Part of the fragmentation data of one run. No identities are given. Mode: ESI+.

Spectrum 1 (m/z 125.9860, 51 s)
mz,intensity
84.9588,999
86.0277,312
88.9791,293
97.0246,306
108.0408,275
111.0205,331
114.0257,431
115.0236,381

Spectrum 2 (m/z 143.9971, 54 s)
mz,intensity
84.9598,919
97.8566,106
122.0239,557
125.9943,999
126.0461,469
128.0090,318
128.0540,97
128.9556,398
132.0627,530
140.9820,442
143.9975,858

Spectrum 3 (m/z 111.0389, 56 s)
mz,intensity
79.0161,443
87.0023,421
88.0029,398
88.0227,939
97.0298,999
99.0125,60
100.0141,255
100.0340,338

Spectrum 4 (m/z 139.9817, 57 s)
mz,intensity
82.0246,756
96.9697,287
97.0617,300
110.0297,500
116.9643,912
117.9699,237
118.0455,375
119.0413,431
120.9775,119
121.1000,225
121.9702,237
126.9657,368
139.9814,999

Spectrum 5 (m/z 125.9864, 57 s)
mz,intensity
84.9604,999
109.0496,46
109.0953,170
115.0258,221
115.0428,213
125.9873,554

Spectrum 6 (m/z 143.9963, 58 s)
mz,intensity
84.0440,443
84.9591,947
97.0617,536
105.0386,463
117.0733,422
121.0301,814
122.0229,608
125.0970,453
125.9850,999
131.9599,566
141.9942,659
143.9962,947

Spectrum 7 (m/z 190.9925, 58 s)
mz,intensity
103.9614,201
121.9711,228
125.9868,233
126.9473,260
130.0859,306
132.9530,192
136.9625,479
146.0575,287
147.9716,347
149.0813,205
149.9675,374
167.8155,251
167.9772,999
168.9794,643

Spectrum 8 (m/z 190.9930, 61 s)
mz,intensity
97.1009,248
110.0089,248
121.9702,220
125.9857,491
130.0856,268
136.9553,228
139.9829,224
143.9984,360
144.9615,352
149.9676,388
166.9786,268
167.9767,999
169.9818,380
173.1178,284

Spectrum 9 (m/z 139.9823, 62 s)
mz,intensity
82.0268,220
95.0876,110
97.0284,130
98.9574,97
108.9604,134
111.0415,123
111.0855,97
116.9680,193
121.9674,130
126.0417,114
126.9585,119
136.9928,112
138.0419,160
139.9837,999

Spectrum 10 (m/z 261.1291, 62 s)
mz,intensity
95.0876,36
97.9924,226
112.0746,155
144.0008,40
149.1226,238
178.9987,163
179.0732,79
196.0041,147
203.0302,131
207.1015,107
211.0139,190
227.0535,230
259.1223,242
261.1279,999

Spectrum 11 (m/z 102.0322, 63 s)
mz,intensity
79.0177,840
84.9604,174
88.0227,999
90.0231,193
91.0268,212
94.9675,93
97.0277,563
100.0328,171

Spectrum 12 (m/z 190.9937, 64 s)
mz,intensity
87.0450,259
100.9808,251
105.9668,289
105.9745,463
125.9850,408
130.0832,255
138.9920,247
149.9665,736
150.0393,242
157.0977,280
162.0139,480
167.9761,999
179.0386,242
180.0749,242

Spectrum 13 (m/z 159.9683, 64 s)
mz,intensity
97.0676,596
97.9691,999
108.9625,413
131.9736,413
141.9563,336
142.0890,394
142.9886,125
147.9863,567
151.9768,528

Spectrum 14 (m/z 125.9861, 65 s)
mz,intensity
84.9596,922
84.9780,307
97.0676,505
99.0067,593
101.9923,692
104.0203,461
112.0284,604
113.0407,659
115.9446,351
116.9637,692
125.9861,999

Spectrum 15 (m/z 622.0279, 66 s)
mz,intensity
207.0129,358
208.0354,283
211.9594,273
267.9397,234
288.9260,253
330.8953,333
391.0665,244
417.0157,244
474.5754,313
505.9591,244
538.0017,249
591.9785,288
603.1763,229
622.0323,999

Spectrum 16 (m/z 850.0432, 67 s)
mz,intensity
225.9315,271
290.9334,301
336.0107,276
431.0414,351
452.9676,276
492.1420,271
540.2961,311
577.6605,331
675.9713,326
695.9811,387
791.9969,316
808.0037,999
809.0121,291
850.0491,452

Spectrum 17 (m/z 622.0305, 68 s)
mz,intensity
206.9928,335
248.9508,289
279.9532,289
283.0154,289
321.2204,314
442.9318,304
516.3333,365
520.8700,274
525.3217,259
561.9189,269
590.7407,365
592.0801,360
605.7131,325
622.0291,999

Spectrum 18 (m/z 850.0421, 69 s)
mz,intensity
179.0359,129
247.0066,181
382.7796,124
561.4101,135
575.9559,135
583.9832,124
585.9761,129
587.9366,153
635.9691,155
655.9688,189
675.9971,189
751.3842,127
807.9999,999
850.0486,166

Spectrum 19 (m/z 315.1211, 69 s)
mz,intensity
95.0876,163
110.0715,131
112.9646,123
149.0618,999
150.0613,128
172.0895,128
217.9641,185
227.8782,174
241.9024,126
255.0611,160
291.0759,143
292.8560,123
300.2719,177
313.1966,120

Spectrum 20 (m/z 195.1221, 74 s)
mz,intensity
109.1078,442
112.0368,403
113.9642,432
126.9787,375
135.9638,384
136.0699,999
149.0142,586
151.0517,500
152.9662,855
154.9619,596
172.9801,442
176.9379,653
180.0803,547
195.1234,989

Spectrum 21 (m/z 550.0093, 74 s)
mz,intensity
133.9728,552
205.9815,421
306.2269,543
337.1165,683
358.9334,500
362.9031,438
362.9372,456
396.9150,421
451.4877,517
519.0068,473
519.5006,430
526.9915,999
527.9955,456
537.0106,491

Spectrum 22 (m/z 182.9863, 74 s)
mz,intensity
92.0186,193
95.0838,185
97.9700,467
100.9329,259
113.9640,185
123.0772,224
141.9596,999
143.9961,220
151.0713,181
158.9773,170
159.9705,829
160.9790,247
180.0189,216
180.0750,220

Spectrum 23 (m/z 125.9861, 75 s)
mz,intensity
95.0139,574
97.0265,749
102.9664,450
106.9936,699
110.9765,574
111.9988,999
124.0518,650

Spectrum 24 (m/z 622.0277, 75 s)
mz,intensity
247.9949,215
249.9241,146
254.9276,146
289.9494,200
290.9164,152
336.9442,149
350.9774,209
391.9672,149
455.9937,195
460.9446,177
485.3860,152
596.4564,175
619.8941,149
622.0261,999

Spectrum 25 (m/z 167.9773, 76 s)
mz,intensity
84.9576,520
92.9554,160
102.9684,163
116.9722,158
125.9852,318
126.9495,269
136.9415,163
139.9879,174
144.9613,227
149.9635,138
150.0831,155
151.1005,155
158.0485,163
167.9773,999

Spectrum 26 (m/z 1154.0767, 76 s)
mz,intensity
133.0836,115
233.0771,999
234.0835,169
254.1124,172
297.0625,154
522.7272,118
571.5598,142
760.3205,124
760.4576,151
795.8785,193
921.9918,193
956.9388,118
1058.2230,163
1104.5620,166

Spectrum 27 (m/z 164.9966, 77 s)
mz,intensity
87.0412,246
105.0321,999
106.0374,442
119.9737,340
124.0496,246
124.0872,601
125.9862,348
131.0752,384
140.9819,398
145.0189,268
146.0262,261
148.9648,413
149.0667,362
163.0314,420

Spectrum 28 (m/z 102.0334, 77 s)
mz,intensity
79.0183,896
88.0217,999
91.0219,188
97.0088,230
97.0294,579
98.1007,184
100.0309,456

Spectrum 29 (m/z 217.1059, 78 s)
mz,intensity
120.0238,129
128.9510,149
128.9894,187
144.0032,126
158.0135,180
176.9319,116
179.0093,149
180.9511,170
184.0317,164
186.9208,116
190.9599,121
193.1199,195
202.1416,119
217.1061,999

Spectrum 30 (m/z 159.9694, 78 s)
mz,intensity
97.9432,271
97.9688,999
107.0841,410
109.9046,503
114.9640,457
127.0212,496
128.9556,341
139.0534,550
141.9572,589
143.1836,287
143.9746,294
143.9936,496
159.9669,558

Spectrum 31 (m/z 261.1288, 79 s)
mz,intensity
133.9727,127
143.9988,168
162.0086,340
186.1089,112
203.0415,165
222.1787,177
227.9291,109
229.9566,174
231.9993,242
235.9100,145
239.9766,177
242.1312,192
244.8177,157
261.1267,999

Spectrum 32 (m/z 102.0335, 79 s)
mz,intensity
79.0175,999
79.8845,91
80.1139,42
82.0239,202
84.0895,143
84.9592,345
87.0041,189
88.0223,849
89.0242,176
89.0448,52
97.0282,238
97.1068,46
100.0340,143
100.1275,55

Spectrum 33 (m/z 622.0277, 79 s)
mz,intensity
219.0367,425
269.9382,516
285.9394,375
339.2180,433
351.9725,416
358.8955,408
413.9626,508
507.9778,616
533.1564,425
535.3806,383
539.9954,433
578.2003,383
596.0388,383
622.0289,999

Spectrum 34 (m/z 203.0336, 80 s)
mz,intensity
81.9645,437
97.9963,470
101.0607,596
130.0824,378
143.9951,999
144.9950,437
155.0906,512
159.0624,395
162.0097,386
163.0020,428
174.1823,520
179.1210,428
179.9442,453
184.9741,386

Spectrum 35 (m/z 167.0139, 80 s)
mz,intensity
84.9605,344
97.9589,169
102.9684,193
119.0066,130
121.9711,163
125.9861,999
139.9839,287
144.9601,178
145.0165,139
145.9638,139
150.0052,157
150.0588,154
151.0981,160
164.9943,169

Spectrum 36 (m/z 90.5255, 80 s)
mz,intensity
76.5160,224
79.0170,608
88.0229,999
88.5240,214
90.5294,434

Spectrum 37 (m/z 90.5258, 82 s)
mz,intensity
79.0172,567
88.0229,999

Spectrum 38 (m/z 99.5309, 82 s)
mz,intensity
79.0002,359
79.0171,999
87.0041,395
97.0303,352
97.9884,208

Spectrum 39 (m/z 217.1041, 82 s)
mz,intensity
113.1337,155
176.9351,113
188.1186,132
189.0196,149
190.0049,135
193.0536,135
193.1254,163
195.0501,177
198.9404,174
204.0513,166
205.1376,204
206.9269,130
212.9562,152
217.1054,999

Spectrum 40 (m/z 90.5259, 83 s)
mz,intensity
79.0187,999
79.9111,78
81.0133,234
82.0167,183
88.0231,937
88.0924,59
89.0242,320

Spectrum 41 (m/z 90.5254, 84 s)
mz,intensity
79.0167,275
86.0222,195
87.1136,40
87.9339,124
87.9786,145
88.0232,999

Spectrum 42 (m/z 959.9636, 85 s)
mz,intensity
445.9200,271
477.5031,397
499.9883,377
549.1166,384
593.9777,509
596.3058,298
653.3537,377
682.1848,311
727.7672,496
778.1978,304
792.0580,351
813.9624,278
957.9757,351
959.9740,999

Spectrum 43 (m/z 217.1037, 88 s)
mz,intensity
105.0309,357
128.9848,345
144.0603,260
154.9865,381
159.9211,291
163.0082,266
176.0370,388
176.9324,357
179.9601,327
193.0065,623
199.1899,418
203.1575,357
212.9561,272
217.1042,999

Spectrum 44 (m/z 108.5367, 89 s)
mz,intensity
87.0055,862
87.0690,137
95.0120,917
97.0279,835
97.1145,150
97.9923,794
98.9255,68
107.0347,999

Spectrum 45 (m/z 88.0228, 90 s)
mz,intensity
79.0161,999
81.6319,310
88.0211,527

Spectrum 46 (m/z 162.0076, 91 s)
mz,intensity
84.9608,864
97.1048,364
105.0331,283
116.9701,439
119.0131,371
121.9724,283
125.1103,54
125.9885,277
139.9793,270
142.9386,378
143.9956,999
162.0104,216

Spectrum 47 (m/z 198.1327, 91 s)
mz,intensity
95.0818,444
97.9924,566
106.9915,533
148.9769,455
151.0419,999
156.9581,477
157.9460,544
158.0068,655
158.0385,777
158.9997,588
162.0451,677
170.9775,455
174.9493,389
179.0677,477

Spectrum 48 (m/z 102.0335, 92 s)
mz,intensity
75.0104,60
79.0197,999
84.9588,256
88.0232,484
89.0239,264
89.9137,130
91.0257,166
96.9889,110
97.0291,648
100.0300,326
100.0937,43

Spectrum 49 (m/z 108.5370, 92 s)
mz,intensity
75.9986,845
77.9979,860
80.9471,860
88.0253,999
97.0310,738

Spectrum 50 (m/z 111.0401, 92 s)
mz,intensity
79.0170,346
87.0005,45
87.0153,357
87.9880,402
88.0225,999
94.0648,374
97.0441,229
97.1029,145
99.0156,368

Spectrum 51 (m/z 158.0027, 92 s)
mz,intensity
95.0857,548
106.9924,935
116.9765,730
121.9768,634
125.0036,451
129.0391,419
138.9919,440
139.9805,505
141.9634,462
143.9841,709
158.0019,999

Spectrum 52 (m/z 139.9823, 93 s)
mz,intensity
80.9453,119
81.0688,79
82.0250,285
95.9737,128
97.9550,149
98.9579,207
99.9525,242
116.9695,393
116.9879,181
121.9680,204
126.0506,215
126.9585,140
128.9578,73
139.9815,999

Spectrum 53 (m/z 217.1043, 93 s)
mz,intensity
97.0754,233
115.9831,228
136.9299,190
142.0511,215
147.9909,207
158.9572,190
166.0943,198
172.1025,215
175.9369,194
177.1309,181
179.0013,211
194.9409,228
195.0494,306
217.1078,999

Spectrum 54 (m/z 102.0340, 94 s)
mz,intensity
79.0186,680
82.0204,154
84.9607,125
88.0229,999
89.0279,169
91.0276,118
91.9442,93
96.9755,110
97.0292,235
100.0331,250

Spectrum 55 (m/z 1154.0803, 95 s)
mz,intensity
192.9542,269
218.9779,324
233.0755,999
233.1181,255
234.0885,255
359.2195,224
539.8245,269
654.9759,224
754.3842,237
786.6956,224
794.1017,233
909.6817,228
943.9875,255
995.3631,269

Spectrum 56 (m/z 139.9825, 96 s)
mz,intensity
80.9432,146
82.0275,169
88.0197,229
95.0837,180
98.9560,206
100.0221,123
102.9684,312
116.9672,343
118.0322,129
120.0195,143
120.0347,177
121.9680,163
123.0419,140
139.9827,999

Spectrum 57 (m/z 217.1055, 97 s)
mz,intensity
87.0412,153
106.0353,120
112.9878,143
128.9804,130
144.1010,113
158.0610,160
161.9945,141
174.9335,139
183.0996,106
194.1297,118
195.0116,113
201.0153,136
208.0094,127
217.1049,999

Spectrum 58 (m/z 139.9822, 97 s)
mz,intensity
80.9435,55
82.0272,180
84.9560,148
98.9848,187
99.9587,226
102.9725,215
115.9680,168
116.9662,183
121.9688,160
126.0416,203
126.9686,211
139.9810,999

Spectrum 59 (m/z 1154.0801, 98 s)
mz,intensity
233.0801,999
234.0813,302
235.0466,176
479.5211,176
616.6884,223
618.2446,232
633.5643,229
634.2451,160
820.5043,192
852.1316,182
922.0008,292
931.5125,173
958.6125,195
982.0783,160

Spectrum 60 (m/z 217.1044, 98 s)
mz,intensity
105.0324,255
123.1168,87
125.0502,103
125.9836,116
158.0785,87
172.9747,110
176.9377,171
183.0162,118
192.0162,118
194.9436,113
197.9433,110
198.9628,139
211.2102,103
217.1054,999

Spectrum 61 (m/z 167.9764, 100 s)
mz,intensity
80.9453,427
98.9550,459
105.0325,443
109.0289,419
116.9701,532
125.9914,540
126.9525,669
128.0338,427
129.1136,379
143.9988,999
144.9620,532
146.0359,451
149.9711,451
167.9763,919

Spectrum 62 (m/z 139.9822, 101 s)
mz,intensity
79.0144,242
80.9471,207
82.0263,626
111.0415,50
116.9688,308
121.9725,151
121.9900,237
123.0419,222
126.9629,282
128.0406,313
131.9713,282
139.9807,999

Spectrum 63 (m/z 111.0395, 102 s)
mz,intensity
83.0844,699
88.0234,771
88.0607,342
91.9137,157
97.0286,699
99.0186,999
99.0996,371
99.1353,243

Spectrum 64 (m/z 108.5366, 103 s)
mz,intensity
87.0024,362
88.0216,121
96.1043,190
97.0280,999
97.9895,287

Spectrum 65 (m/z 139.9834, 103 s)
mz,intensity
82.0258,614
97.9688,152
116.9684,368
117.0002,216
117.0282,271
118.9632,203
122.9714,169
123.0463,284
129.0369,233
129.9759,216
139.9815,999

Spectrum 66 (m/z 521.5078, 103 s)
mz,intensity
121.1023,532
321.9298,420
326.4008,607
341.9406,486
371.9157,411
420.3882,765
429.2929,476
451.4919,514
498.4205,476
498.4920,999
507.4920,541
508.5203,448
509.6104,430
519.3102,514

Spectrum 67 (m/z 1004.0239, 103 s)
mz,intensity
86.0978,227
480.4927,192
519.0157,288
528.8318,173
670.1342,200
742.6245,219
752.9544,273
808.5265,207
816.8014,196
882.9687,181
896.7816,173
922.0084,311
943.9938,999
945.0021,330

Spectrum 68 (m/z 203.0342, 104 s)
mz,intensity
84.9560,552
101.9542,476
143.9956,400
157.0279,523
158.0161,485
169.0851,428
178.9960,428
179.1024,428
180.0214,999
185.0310,419
186.9154,466
186.9561,447
196.8875,619
203.0366,485

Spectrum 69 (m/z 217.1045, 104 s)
mz,intensity
105.0345,358
113.9621,142
125.9881,337
140.9938,184
160.9940,188
164.0507,191
166.0610,170
168.9687,152
176.9351,188
194.9339,138
195.0477,213
197.0074,142
199.9934,138
217.1041,999

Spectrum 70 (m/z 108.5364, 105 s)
mz,intensity
90.0363,272
97.0323,999
99.9903,169

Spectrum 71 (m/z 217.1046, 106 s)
mz,intensity
86.0978,155
105.0354,153
125.9858,161
130.9637,176
148.1747,153
150.0222,185
157.0004,185
158.0910,147
158.9696,194
177.9823,159
195.0532,180
197.0129,155
199.0609,161
217.1059,999

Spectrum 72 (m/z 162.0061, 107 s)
mz,intensity
80.9453,439
84.9615,803
101.9842,230
114.9682,277
121.9790,385
122.0602,277
125.9886,263
137.9835,290
139.9818,695
141.9563,243
143.1075,317
143.9969,526
153.9784,338
162.0041,999

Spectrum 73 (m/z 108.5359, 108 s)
mz,intensity
75.8842,70
87.0097,999
96.0127,647
97.0284,478

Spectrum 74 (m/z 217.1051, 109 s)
mz,intensity
85.1008,133
97.9873,144
105.0319,166
112.9899,121
125.9867,195
155.9807,161
166.9871,133
175.9579,147
176.9377,347
184.1152,155
191.0340,144
193.9469,135
195.0491,203
217.1036,999

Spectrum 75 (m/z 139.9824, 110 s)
mz,intensity
82.0249,279
83.0680,54
98.0632,476
98.9556,707
100.9908,387
104.0445,34
116.9680,666
120.0129,285
120.9765,340
139.9813,999

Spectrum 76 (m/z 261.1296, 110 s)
mz,intensity
101.9481,125
143.9979,167
145.0046,181
154.9817,76
157.1201,113
196.9265,136
203.0302,79
204.0399,133
220.0383,141
230.1316,99
237.9328,85
240.0290,167
245.9857,130
261.1272,999

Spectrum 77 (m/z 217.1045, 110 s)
mz,intensity
105.0368,282
115.0279,209
135.9638,267
139.0154,204
155.0089,230
165.0198,214
176.0186,277
176.9378,492
182.1485,246
186.9289,220
193.1199,298
195.0449,356
197.0121,230
217.1040,999

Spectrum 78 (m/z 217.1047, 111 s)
mz,intensity
85.1008,117
105.0353,279
126.9831,121
130.9432,141
179.0029,96
193.0177,94
195.0505,119
197.9658,102
198.9629,98
199.1059,127
199.1452,149
204.0513,141
211.9536,94
217.1043,999

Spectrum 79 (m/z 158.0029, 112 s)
mz,intensity
106.9907,999
111.9673,537
129.0166,518
130.9842,583
131.1208,657
139.0412,453
140.9584,453
141.0930,509
141.8663,157
158.0000,453

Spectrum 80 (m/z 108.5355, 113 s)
mz,intensity
81.0670,844
88.0253,999
97.0265,413

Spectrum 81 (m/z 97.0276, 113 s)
mz,intensity
87.0023,999

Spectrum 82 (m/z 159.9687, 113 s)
mz,intensity
84.9578,542
85.1026,474
95.0895,313
97.9688,372
105.0264,372
125.0970,406
137.9882,508
138.0396,313
139.0505,593
140.9584,372
141.9574,999
144.0032,415
153.9809,466
157.0279,466

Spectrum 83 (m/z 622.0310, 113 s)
mz,intensity
207.0185,368
245.9421,343
269.9300,287
330.9422,287
335.3804,462
356.8946,418
362.9295,293
365.1448,287
368.8317,293
404.4924,319
426.3566,287
455.9852,387
538.5965,319
622.0312,999

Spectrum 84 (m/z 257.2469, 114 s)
mz,intensity
89.0560,264
120.0804,306
136.1168,240
154.9420,302
163.0794,353
173.1578,226
174.1875,264
199.9286,250
206.0641,231
233.0391,245
235.7420,259
239.1949,240
240.1583,302
257.2437,999

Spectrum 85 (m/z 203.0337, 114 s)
mz,intensity
97.9904,396
106.0885,512
130.0888,793
139.1419,553
141.0457,421
143.9945,793
144.1016,743
159.0624,545
162.0061,999
167.0770,495
178.9945,421
179.9894,438
180.0801,438
186.1142,487

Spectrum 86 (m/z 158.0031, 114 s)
mz,intensity
95.0876,188
97.0636,491
106.9901,999
116.9765,442
121.9855,352
125.0013,328
126.0416,377
134.0371,98
134.9456,229
139.9804,410
158.0068,450

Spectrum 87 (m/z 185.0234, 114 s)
mz,intensity
84.9559,295
102.9704,487
105.0345,304
123.9765,417
125.9791,443
126.0594,278
126.9898,330
144.0003,999
145.0154,417
149.0448,530
160.9713,478
161.9717,495
162.0043,782
181.9445,261

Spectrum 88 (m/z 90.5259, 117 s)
mz,intensity
79.0174,582
80.0373,291
82.0203,199
87.0004,226
88.0228,999

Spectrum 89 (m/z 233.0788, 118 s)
mz,intensity
87.0440,124
142.9647,107
145.0188,153
171.9754,181
172.0905,155
173.0793,124
189.0086,112
189.0414,98
190.9680,102
206.9354,134
207.0184,105
210.0070,114
213.0809,107
233.0786,999

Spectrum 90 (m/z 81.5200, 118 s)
mz,intensity
79.0149,722
79.2141,215
81.5223,999

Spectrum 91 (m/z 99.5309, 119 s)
mz,intensity
79.0150,854
82.0149,420
88.0214,543
97.0088,405
97.0285,999

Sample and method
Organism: Homo sapiens
MS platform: maXis (Bruker Daltonics maXis series)
Preparation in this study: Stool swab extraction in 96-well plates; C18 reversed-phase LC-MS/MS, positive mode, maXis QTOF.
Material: human stool
Data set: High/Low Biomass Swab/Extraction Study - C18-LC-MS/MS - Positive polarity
